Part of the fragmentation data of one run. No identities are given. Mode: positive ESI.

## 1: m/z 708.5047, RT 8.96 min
m/z (Th),Relative intensity [%]
708.5061,42
706.5404,6
706.4934,7
705.5239,8
705.4742,10
665.4672,9
664.4557,12
663.4524,27
607.3941,13
521.3824,9
496.2644,9
495.2677,16
467.3669,7
440.2022,7
439.2017,24
384.1458,7
383.1406,19
366.1381,34
365.1346,100
327.0750,16
251.0468,11
197.1532,6

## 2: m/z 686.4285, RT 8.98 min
m/z (Th),Relative intensity [%]
683.5365,64
668.4452,75
631.4934,66
615.3704,59
559.9463,59
442.2150,77
439.2766,57
404.2440,80
403.2552,86
401.2331,77
319.7373,70
309.2836,61
301.1768,57
293.2172,75
269.2465,57
233.1271,59
227.1292,91
213.1453,59
159.1193,57
157.1216,100
121.1048,73
117.0695,64

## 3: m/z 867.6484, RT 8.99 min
m/z (Th),Relative intensity [%]
867.6536,100
865.7955,9
865.5543,9
864.7079,7
864.4505,10
795.4984,8
554.4274,9
525.3940,7
499.2525,7
365.1357,20
309.2682,8
255.2306,23
233.1715,10
231.1953,10
175.1329,8
173.1507,32
121.0676,7
117.0898,25
116.1150,7
115.1110,7
114.8644,7
97.0962,8

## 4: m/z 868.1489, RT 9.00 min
m/z (Th),Relative intensity [%]
868.1582,100
866.5302,9
865.6876,11
865.6246,16
865.5715,14
864.6666,10
864.6299,12
859.1404,13
524.3510,9
445.3000,7
328.7839,7
309.2776,14
273.1740,7
255.2268,19
233.1682,13
183.1007,8
175.1355,12
174.1557,13
173.1537,26
144.1102,8
117.0898,14
115.1107,21

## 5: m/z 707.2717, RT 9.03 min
m/z (Th),Relative intensity [%]
705.5724,3
705.5128,5
704.4964,4
703.6310,4
703.5057,5
663.4449,6
439.1979,4
387.2500,5
383.1330,5
377.2334,4
366.1394,18
365.1347,100
310.2773,4
259.1567,3
159.1168,3
127.1155,3
117.0886,3

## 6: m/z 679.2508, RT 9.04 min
m/z (Th),Relative intensity [%]
677.6047,8
677.4905,14
676.6096,12
676.5021,9
665.4578,11
664.4587,37
663.4510,100
608.3845,8
607.3882,11
495.2663,34
440.2089,13
439.2032,44
384.1514,15
383.1388,45
366.1410,20
365.1338,87
361.2388,8
337.1030,54
328.0801,10
327.0772,29
283.2617,20
147.1127,8

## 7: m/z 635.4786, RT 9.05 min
m/z (Th),Relative intensity [%]
635.4845,100
633.5951,9
633.4642,17
632.5835,11
632.5229,11
632.4407,6
629.4584,10
627.9813,11
627.4708,13
626.9763,15
617.4453,9
423.3587,8
345.2432,6
337.0934,7
299.2442,6
284.2640,13
283.2601,23
281.1798,6
231.1956,8
211.0917,6
173.1532,12
115.1159,6

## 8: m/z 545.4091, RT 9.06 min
m/z (Th),Relative intensity [%]
545.4136,100
543.4761,7
543.4092,22
542.4006,7
529.4637,8
509.3994,9
507.4399,7
424.2890,8
411.3500,7
335.9568,7
268.2641,7
261.1482,17
240.1673,14
223.1677,7
221.1488,8
199.1375,7
174.9953,8
169.1951,9
135.0796,7
131.0935,7
130.1573,7

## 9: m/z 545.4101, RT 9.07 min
m/z (Th),Relative intensity [%]
545.4150,100
543.4016,8
543.3000,4
540.1349,4
522.3240,3
507.4193,4
405.2198,4
383.3202,3
378.7021,3
348.3347,3
337.1129,3
309.9937,3
262.1546,3
251.1698,4
249.1510,4
241.1326,3
221.1044,3
182.1201,4
163.1064,3
135.1165,5
131.9873,4
110.1118,4

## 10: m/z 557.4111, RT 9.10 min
m/z (Th),Relative intensity [%]
557.4171,100
554.4311,4
539.4120,5
537.5000,3
522.4362,4
396.3681,5
395.3595,9
330.2059,3
301.1768,8
282.2037,3
280.2081,3
277.2540,3
263.1568,4
262.2513,5
255.2255,3
225.1642,4
225.1135,4
209.1190,7
205.1924,4
195.1197,3
139.0715,4
133.0997,4

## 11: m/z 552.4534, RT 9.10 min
m/z (Th),Relative intensity [%]
536.5248,9
508.5512,11
280.1979,18
279.1966,100
262.1859,15
261.1833,37
243.1712,20
237.2228,8
225.1640,25
203.1470,8
183.1005,47
149.1318,13
136.1199,13
135.1167,37
133.0985,8
125.0951,8
119.0845,13
111.0792,8
107.0858,9
105.0685,9
99.0414,14
91.0550,24

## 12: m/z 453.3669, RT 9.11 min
m/z (Th),Relative intensity [%]
453.3700,100
394.3524,31
393.3510,82
315.2299,12
273.1846,13
263.1959,19
255.2163,13
243.2087,23
215.1776,15
213.1632,12
203.1778,72
201.1634,37
191.1769,30
189.1629,16
175.1501,13
175.0155,71
138.1337,15
137.1314,43
133.1004,16
123.1143,18
119.0850,17
109.1010,28

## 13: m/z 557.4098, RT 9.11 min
m/z (Th),Relative intensity [%]
557.4170,100
540.4360,9
521.4215,10
431.3581,6
387.2970,8
337.1058,6
317.2608,8
301.1735,9
299.1618,7
261.1449,9
235.1349,6
235.0923,6
231.1915,6
227.1322,7
147.0439,6
145.1216,7
137.1300,7
137.0857,6
129.0528,6
119.0841,8
110.1035,7
106.0342,6

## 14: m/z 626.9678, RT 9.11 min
m/z (Th),Relative intensity [%]
626.9743,100
625.4423,19
625.1246,22
624.5309,17
623.4729,27
463.3645,17
424.3752,17
419.3647,14
411.3585,34
356.7793,19
349.2438,15
327.7651,18
323.2245,15
301.7144,21
289.2408,15
243.1788,25
233.1763,27
231.1943,28
175.1297,21
173.1557,39
117.0897,39
115.1115,42

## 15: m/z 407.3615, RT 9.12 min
m/z (Th),Relative intensity [%]
407.3638,100
367.1330,11
366.1422,12
365.1364,20
337.1077,9
271.2456,7
269.2278,8
255.1992,6
251.0439,15
217.1927,45
204.1818,18
203.1782,67
195.1214,11
189.1575,7
159.1169,9
147.1173,14
133.1017,8
121.1003,11
113.1387,6
109.0998,8
103.0562,7
95.0844,9

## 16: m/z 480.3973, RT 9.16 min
m/z (Th),Relative intensity [%]
477.3091,5
465.3767,3
435.3583,5
180.1078,8
179.1060,100
162.1018,3
161.0962,15
151.1144,5
141.1131,6
135.0799,4
133.0991,10
121.1090,3
112.0479,4
111.0432,34
105.0692,7
97.0274,7
93.0698,5

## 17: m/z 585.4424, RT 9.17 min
m/z (Th),Relative intensity [%]
583.4299,19
573.9298,6
567.4658,6
566.5360,7
412.3646,40
411.9189,6
411.3603,100
337.1094,6
303.2574,6
296.1928,10
295.1913,20
293.2082,8
291.2303,7
283.2629,12
243.1731,7
197.1338,9
195.1069,12
149.1270,6
143.0849,6
140.1144,7
133.0630,6
112.0837,6

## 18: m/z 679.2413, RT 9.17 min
m/z (Th),Relative intensity [%]
677.6073,10
677.5436,7
677.5098,5
677.4669,9
676.6149,8
676.4757,10
664.4503,5
439.2061,6
408.3154,5
383.1348,5
377.2247,8
367.1382,7
366.1386,28
365.1344,100
363.2405,6
339.1091,8
338.1059,21
337.1034,44
283.2618,24
267.1572,6
265.0760,5
131.0867,4

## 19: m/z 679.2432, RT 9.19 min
m/z (Th),Relative intensity [%]
679.2385,3
677.5054,4
677.4451,4
676.6046,12
676.4813,4
675.4803,4
664.4676,3
663.4611,4
493.3959,4
367.1401,5
366.1391,23
365.1348,100
339.1140,7
338.1081,12
337.1410,4
337.1025,37
284.2607,7
283.2603,26
267.1171,6
257.2241,3
175.1360,3
121.0983,3

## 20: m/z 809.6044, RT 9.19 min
m/z (Th),Relative intensity [%]
809.6094,100
807.6489,10
807.5976,25
806.6600,19
806.5863,14
659.4702,14
443.0266,11
401.2238,10
365.1368,14
351.2016,10
337.1058,14
284.2699,11
283.2627,49
234.1817,10
232.1962,11
203.1658,15
175.1336,10
159.1319,10
149.1391,10
127.1537,10
115.1096,10
95.0850,10

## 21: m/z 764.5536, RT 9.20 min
m/z (Th),Relative intensity [%]
762.5433,67
762.4933,57
761.5346,55
511.3055,51
495.2804,49
482.3085,88
367.1959,47
358.2713,47
348.2851,88
334.2974,47
321.2858,53
310.2774,47
305.2091,49
299.1963,47
283.2638,100
263.2117,45
233.1739,51
231.1674,49
214.1334,55
201.1515,49
170.1197,47
116.1143,47

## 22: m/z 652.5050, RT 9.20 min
m/z (Th),Relative intensity [%]
649.4712,12
634.5417,11
379.2498,21
371.2502,11
361.2405,40
338.1080,29
337.1049,100
325.2161,11
313.1977,18
289.1949,12
267.1540,14
215.1483,11
209.1251,11
199.1460,10
197.1367,10
183.0990,14
165.0967,13
149.0979,10
137.0998,11
125.0996,14
121.0668,10
117.0919,14

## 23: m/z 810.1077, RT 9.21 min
m/z (Th),Relative intensity [%]
810.1133,100
808.6072,20
807.6015,21
807.5567,18
807.0753,11
807.0357,14
806.5848,11
793.5543,12
463.3622,12
365.1351,21
337.1089,20
301.1804,11
283.2616,49
279.2340,10
256.1571,11
233.1740,18
231.1979,11
174.1585,11
173.1523,44
163.0760,10
117.0902,10
115.0797,17

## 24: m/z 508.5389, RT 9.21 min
m/z (Th),Relative intensity [%]
508.5446,100
506.3893,12
493.4459,8
457.3943,11
381.3185,7
337.1023,10
316.2065,11
301.2701,11
284.2907,12
256.2616,9
254.2469,7
225.1583,7
221.1501,15
194.1224,7
193.1209,16
180.1100,8
161.0988,8
153.1033,7
126.9543,9
123.1151,7
109.1024,8
105.0660,8

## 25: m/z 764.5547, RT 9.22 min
m/z (Th),Relative intensity [%]
761.6371,40
761.5511,47
760.6223,36
544.5057,33
485.3267,42
445.3016,46
351.2946,36
298.7389,32
284.2682,74
283.2626,100
279.2318,56
224.9375,32
217.0788,33
205.1155,33
199.1684,39
183.1022,31
173.1566,32
159.1143,32
147.1210,39
129.0912,32
121.1048,32
95.0849,33

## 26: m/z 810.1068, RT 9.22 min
m/z (Th),Relative intensity [%]
810.1161,100
808.5883,27
808.5476,14
807.6328,9
807.5624,13
556.4281,10
553.3536,8
429.2818,9
387.2539,8
365.1385,17
345.2285,8
325.2821,11
310.2809,8
283.2586,19
281.2401,8
275.1690,8
233.1778,13
185.0807,8
175.1322,16
173.1522,19
153.0934,8
117.0897,23

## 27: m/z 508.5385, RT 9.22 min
m/z (Th),Relative intensity [%]
508.5435,100
506.4548,8
505.3881,9
425.3258,7
345.0956,8
311.1737,8
294.2509,9
284.2923,9
269.2419,8
256.2635,26
204.0633,9
201.1711,7
193.1238,12
179.1036,8
175.1081,7
169.1046,7
161.0966,8
157.1069,10
139.1090,7
133.1004,16
105.0680,8
102.0898,9

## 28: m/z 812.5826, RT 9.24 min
m/z (Th),Relative intensity [%]
812.5921,83
810.7357,8
810.6162,51
810.1165,84
809.6108,100
809.3748,9
808.6907,8
801.0872,12
797.6376,7
796.6265,9
616.5573,7
365.1316,11
358.2370,7
327.2524,12
325.2138,8
283.2613,10
260.2414,10
233.1732,22
173.1511,31
133.0836,7
117.0904,15
115.1129,12

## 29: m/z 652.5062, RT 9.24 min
m/z (Th),Relative intensity [%]
652.5118,25
650.5327,11
412.3693,10
411.3602,43
399.2983,10
381.2520,22
380.2474,10
379.2464,100
371.2396,10
362.2437,16
361.2369,55
338.1057,31
337.1037,67
313.2677,10
298.1703,12
297.1663,42
279.1562,13
267.1557,20
209.1116,11
139.0751,10
133.0813,11
107.0855,15

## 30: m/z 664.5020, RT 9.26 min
m/z (Th),Relative intensity [%]
664.5105,100
662.5326,7
662.4900,7
661.5170,9
661.4739,9
658.9763,7
657.1691,4
656.4984,9
655.9952,14
551.3257,4
495.2693,3
365.1317,7
233.1711,5
231.1951,4
176.1386,4
174.1534,4
173.1515,14
163.1122,5
141.1163,3
117.0916,5
115.1100,6
109.1064,3

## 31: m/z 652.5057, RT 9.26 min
m/z (Th),Relative intensity [%]
619.4976,16
412.3967,20
411.3587,32
381.2560,13
380.2477,13
379.2488,58
362.2384,12
361.2369,58
338.1090,25
337.1028,100
297.1697,25
279.1650,12
267.1585,11
223.1371,14
209.1192,17
205.1211,15
151.1117,21
149.0922,13
148.1235,14
141.0915,19
125.0606,15
111.0788,15

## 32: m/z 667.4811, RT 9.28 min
m/z (Th),Relative intensity [%]
667.4888,78
665.5134,44
665.0115,70
664.5097,100
659.4828,3
658.9791,5
657.0077,7
656.4977,14
655.9986,15
387.2384,3
327.7552,3
298.7404,3
291.2112,4
233.1719,8
231.1960,6
173.1540,13
117.0920,5
115.1084,8
115.0760,4

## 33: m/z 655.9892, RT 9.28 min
m/z (Th),Relative intensity [%]
655.9941,53
653.5072,49
652.5190,17
412.3645,55
411.3622,100
403.2350,19
401.2285,71
379.2434,17
338.1068,16
337.1096,24
317.1643,16
309.2755,36
299.2409,21
289.2354,15
283.2660,26
269.7195,16
233.1704,23
199.1432,14
173.1514,36
127.1469,14
117.0901,21
115.0733,16

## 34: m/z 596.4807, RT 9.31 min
m/z (Th),Relative intensity [%]
593.4370,8
441.3123,8
312.2275,6
301.1516,6
296.1899,30
295.1891,100
278.1857,8
277.1805,46
235.1727,7
214.1163,7
213.1102,16
195.1024,10
184.1071,8
183.1000,45
168.1117,7
167.1015,6
165.0885,7
153.0907,19
151.1106,8
139.1111,7
125.0939,9
109.1005,8

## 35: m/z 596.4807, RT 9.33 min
m/z (Th),Relative intensity [%]
596.4872,6
594.5100,6
593.5082,3
593.4375,4
411.3569,5
296.1940,25
295.1900,100
293.1766,6
279.1954,5
277.1786,40
241.1552,4
213.1124,21
195.1013,22
184.1086,8
183.1021,20
169.0858,5
167.1428,3
167.1075,5
139.1124,5
125.0969,10
125.0579,5
119.0869,4

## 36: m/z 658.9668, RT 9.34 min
m/z (Th),Relative intensity [%]
656.9973,38
656.5660,10
656.4964,76
655.9962,100
655.5136,18
655.4338,10
485.3407,9
402.2319,21
401.2268,65
365.1311,10
309.2782,37
301.2190,9
298.7379,17
269.7185,15
243.1728,11
233.1742,22
232.1987,10
231.1950,20
175.1332,17
173.1538,46
117.0921,15
115.1124,28

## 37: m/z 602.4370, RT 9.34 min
m/z (Th),Relative intensity [%]
602.4443,100
600.4288,22
588.5303,15
413.3582,23
412.3629,51
411.3603,96
366.1334,15
365.1304,12
337.1019,12
329.2542,30
317.1710,62
296.2766,14
288.2014,11
287.2065,11
267.2327,15
245.1534,12
231.2064,14
193.1219,17
185.1266,13
164.1567,13
147.1137,17
133.0996,11

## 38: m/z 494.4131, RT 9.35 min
m/z (Th),Relative intensity [%]
449.3732,4
297.2816,21
239.1532,4
194.1246,27
193.1213,100
193.0656,4
176.1127,5
175.1127,26
163.0754,18
157.1002,10
148.0824,4
147.1160,8
142.0788,4
134.1066,4
133.1000,22
119.0824,8
109.0982,5
105.0697,17
105.0343,8
99.0439,20
95.0849,5
91.0537,4

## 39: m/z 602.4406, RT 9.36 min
m/z (Th),Relative intensity [%]
602.4444,32
599.4523,5
599.4400,3
599.4205,4
588.5286,4
585.5380,3
413.3701,13
412.3643,43
411.3609,100
365.1386,5
318.1732,4
317.1704,9
273.1347,3
230.1669,4
201.1767,3
157.0986,5
137.1317,3
135.1171,3
123.1194,3
121.1026,3

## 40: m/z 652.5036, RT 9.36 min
m/z (Th),Relative intensity [%]
652.5119,11
649.4918,14
649.4453,11
411.3591,37
380.2498,19
379.2491,35
365.1286,10
361.2289,16
338.1094,23
337.1025,100
309.1647,12
297.1705,19
291.2152,13
269.7167,13
267.1638,12
233.1701,33
231.1964,10
203.1640,12
175.1359,11
173.1540,23
163.1141,16
115.1086,14

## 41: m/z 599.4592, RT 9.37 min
m/z (Th),Relative intensity [%]
413.3704,6
412.3646,29
411.3599,100
296.1931,6
295.1907,13
277.1842,6
195.1030,4
107.0497,3

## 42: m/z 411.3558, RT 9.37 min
m/z (Th),Relative intensity [%]
411.3595,100
409.3842,20
409.3389,7
377.2585,7
259.2400,9
207.2137,7
204.1855,7
202.1706,7
183.1197,7
175.9567,7
161.0916,7
152.1503,7
150.9754,8
149.1367,8
142.1196,6
142.0769,6
129.9918,8
116.0607,7
110.1056,6
108.0892,7
107.0500,6
105.0314,6

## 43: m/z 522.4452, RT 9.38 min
m/z (Th),Relative intensity [%]
507.4581,12
506.5366,12
335.8331,11
323.2935,100
284.2663,10
283.1913,10
235.1624,12
226.9518,10
203.1414,12
193.1200,16
175.1138,10
163.0776,40
151.1465,10
142.1646,12
127.1178,12
111.0820,12
109.1023,11
108.0888,11
107.0850,10
107.0470,11
99.0448,19
98.9832,12

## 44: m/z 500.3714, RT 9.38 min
m/z (Th),Relative intensity [%]
500.3726,100
498.5066,42
347.2263,39
315.1682,58
284.8230,44
284.2931,32
283.2582,36
251.0376,36
245.1473,50
219.1460,36
193.0281,61
177.1208,44
175.0132,68
165.1211,34
163.0786,32
160.9680,32
145.0976,39
117.0717,31
109.0650,39
106.0342,36
105.0701,37
97.0629,47

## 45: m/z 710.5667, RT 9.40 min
m/z (Th),Relative intensity [%]
710.5770,23
708.5779,4
707.5730,10
677.4655,5
643.4449,5
615.4311,4
367.1405,9
366.1367,47
365.1344,100
323.2952,4
313.3095,7
273.1971,4
267.1841,4
251.1761,4
246.1630,4
179.1355,4
175.1300,4
145.1000,7
138.0698,4
135.1212,5
117.0904,10
109.1018,6

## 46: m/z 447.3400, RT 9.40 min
m/z (Th),Relative intensity [%]
431.3744,4
405.3479,6
365.1386,8
337.1020,4
319.2788,4
309.2730,5
307.1887,6
250.1405,4
201.1513,4
177.1321,4
169.0374,4
167.0325,41
161.1369,4
150.0240,9
149.0231,100
145.1024,5
141.1659,11
125.0972,6
121.0242,9
111.0463,5
109.0981,4
109.0649,4

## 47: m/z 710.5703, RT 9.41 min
m/z (Th),Relative intensity [%]
707.5773,12
659.5413,4
568.4776,4
429.2810,6
409.2760,4
395.3618,5
385.2299,4
371.2397,4
367.1489,7
366.1359,53
365.1354,100
359.0730,3
348.3087,4
323.2936,6
283.1477,5
261.1159,3
237.1818,3
233.1776,4
205.2009,4
160.1316,4
121.1114,4
119.1003,4

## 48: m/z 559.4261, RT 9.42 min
m/z (Th),Relative intensity [%]
559.4299,100
557.4076,17
542.4838,10
540.5095,7
523.4790,8
515.4406,8
365.1946,7
275.1612,37
265.1537,7
262.2610,8
259.1664,7
247.1717,7
238.1904,8
216.9207,7
211.1126,9
178.0940,7
153.1254,12
151.1489,9
151.1122,7
144.0912,7
133.0997,8
95.0841,9

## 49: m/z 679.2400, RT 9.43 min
m/z (Th),Relative intensity [%]
677.5271,7
677.4662,6
663.4482,4
389.2670,5
379.2498,6
367.1337,5
366.1383,17
365.1353,100
348.7580,4
339.1017,6
338.1052,12
337.1024,48
307.2613,7
284.2675,6
283.2601,10
280.2514,4
269.7087,6
211.1472,4
205.1184,4
161.1295,4
153.0196,4
115.1117,4

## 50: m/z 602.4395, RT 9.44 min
m/z (Th),Relative intensity [%]
602.4459,100
600.5060,13
600.4290,18
599.5389,13
599.4241,20
588.5314,15
565.4409,12
442.3083,19
365.1352,14
343.6788,12
319.1846,20
318.1726,29
317.1704,77
315.1571,17
301.2115,13
299.8637,12
299.2959,11
297.1981,12
281.2649,12
196.1023,13
133.0676,11
115.0754,12

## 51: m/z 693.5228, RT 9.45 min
m/z (Th),Relative intensity [%]
693.5279,100
691.5706,18
691.5079,18
690.5810,27
690.5189,18
689.5426,8
685.0147,10
527.4007,8
423.2905,8
396.3285,7
341.2998,7
299.2581,9
297.2700,9
273.1774,7
255.2305,25
177.1322,6
173.1553,15
157.1219,7
147.1138,10
134.0671,6
117.0891,13
111.1176,7

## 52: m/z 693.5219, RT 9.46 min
m/z (Th),Relative intensity [%]
693.5292,100
691.5013,8
691.0297,11
690.5851,6
690.5153,5
690.4930,5
689.5312,8
686.0189,7
685.5181,7
685.0218,6
405.2520,5
395.3634,8
394.8141,5
377.2325,6
361.9383,5
283.2649,16
256.2350,6
255.2313,22
231.1969,6
175.1349,7
173.1512,13
115.1115,9

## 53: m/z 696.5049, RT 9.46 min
m/z (Th),Relative intensity [%]
696.5107,58
694.5341,39
694.0295,70
693.5294,100
693.4608,7
692.6097,5
685.5240,9
685.0091,7
679.5009,5
405.3170,6
359.2201,7
337.1082,5
309.2806,6
283.2599,9
281.2374,8
255.2290,6
233.1748,6
231.1964,6
175.1253,7
173.1514,13
116.1149,5
115.1111,6

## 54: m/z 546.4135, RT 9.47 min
m/z (Th),Relative intensity [%]
546.4175,100
544.3295,15
543.4300,24
543.0269,16
527.3772,14
482.3618,24
481.2533,14
475.3660,16
365.1338,16
329.2203,16
272.6979,15
265.9864,14
251.1245,14
233.1114,30
219.1430,25
203.1442,14
195.1152,16
191.1120,18
173.1828,15
173.1488,14
149.0978,14
108.0830,14

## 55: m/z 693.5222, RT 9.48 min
m/z (Th),Relative intensity [%]
693.5303,100
691.5787,2
690.5826,3
690.5228,4
687.9960,2
686.0129,4
685.5170,3
685.0157,10
369.2593,2
327.7574,2
309.2764,2
307.2561,2
298.7390,3
255.2363,2
233.1735,2
231.1956,3
175.1295,2
173.1525,10
151.1122,3
118.0915,2
117.0895,6
115.1124,4

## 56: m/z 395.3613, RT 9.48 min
m/z (Th),Relative intensity [%]
395.3651,100
377.3243,14
337.0948,13
329.3178,12
289.2903,12
275.2711,10
215.1761,15
195.1239,29
171.1064,11
161.1295,10
159.1174,21
154.0568,10
151.1000,11
147.1137,13
145.1008,19
144.0972,10
142.0752,15
141.1684,9
133.1001,12
111.1260,11
95.0843,12
91.0555,13

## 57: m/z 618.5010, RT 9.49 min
m/z (Th),Relative intensity [%]
616.4523,5
615.5400,6
615.4583,7
507.8451,5
502.8841,5
397.3762,11
396.3718,28
395.3661,100
359.2050,5
331.2246,5
323.2308,7
297.2579,5
295.1891,12
293.1743,5
285.2090,5
275.1988,5
272.1958,5
158.9614,5
147.1150,10
146.1028,5
107.0829,5
101.0578,5

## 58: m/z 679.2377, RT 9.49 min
m/z (Th),Relative intensity [%]
677.5373,9
677.4532,3
676.5965,5
676.4703,6
545.4155,4
401.2287,4
383.1530,4
379.2483,4
366.1364,22
365.1355,100
361.2341,5
344.7559,3
339.0981,4
338.1089,13
337.1036,58
283.2581,5
239.1658,4
233.1761,5
215.1615,5
205.1212,6
133.0997,4

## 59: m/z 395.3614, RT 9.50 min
m/z (Th),Relative intensity [%]
395.3646,100
393.3552,14
393.2987,8
377.3257,15
337.1066,8
315.3055,10
315.1678,9
301.2914,9
251.1824,10
226.9457,9
215.1761,10
195.1185,17
161.1310,8
159.1177,17
158.9614,9
157.1039,8
151.1318,10
151.0975,10
145.0991,12
131.0821,12
130.0847,9
107.0870,11

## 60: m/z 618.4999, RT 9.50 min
m/z (Th),Relative intensity [%]
616.6039,11
616.5240,10
616.4518,19
615.4539,20
571.4835,10
413.3755,24
397.3719,14
396.3716,31
395.3668,100
359.2189,15
299.2339,13
273.1840,10
231.1733,9
213.1133,10
187.1447,13
187.0958,11
149.1279,9
139.1113,9
137.0578,10
133.1009,17
131.0830,10
119.0851,9

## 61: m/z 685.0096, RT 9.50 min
m/z (Th),Relative intensity [%]
685.0145,86
683.4813,100
682.8194,29
682.5173,40
681.8435,32
559.9463,23
429.2541,27
427.2486,31
415.3155,36
403.2467,26
402.2359,48
401.2274,75
399.2089,25
372.2456,24
367.1448,43
325.3072,24
309.2784,24
269.7170,34
175.1329,29
173.1524,65
117.0911,37
115.1095,23

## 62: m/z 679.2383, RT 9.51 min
m/z (Th),Relative intensity [%]
677.6188,6
677.5367,8
516.0455,5
380.2505,5
379.2511,9
367.1413,8
366.1387,24
365.1353,100
361.2358,14
339.1073,8
338.1075,14
337.1034,36
291.2167,7
283.2619,14
233.1688,5
173.1540,7
159.1168,5
157.1268,6
131.0821,6
117.0924,7
116.0821,5
115.1095,6

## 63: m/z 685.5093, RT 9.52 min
m/z (Th),Relative intensity [%]
685.5143,100
683.8245,9
683.4924,30
682.9957,9
682.8383,9
681.5703,10
429.2538,10
401.2268,20
365.2324,9
359.2593,10
327.7624,13
309.2812,9
289.2310,12
272.1942,16
270.2181,11
269.7176,13
243.1760,11
241.2005,17
233.1767,10
231.1949,16
173.1539,29
115.1129,9

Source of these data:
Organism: Homo sapiens
Mass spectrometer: maXis
Material: skin swab
Project: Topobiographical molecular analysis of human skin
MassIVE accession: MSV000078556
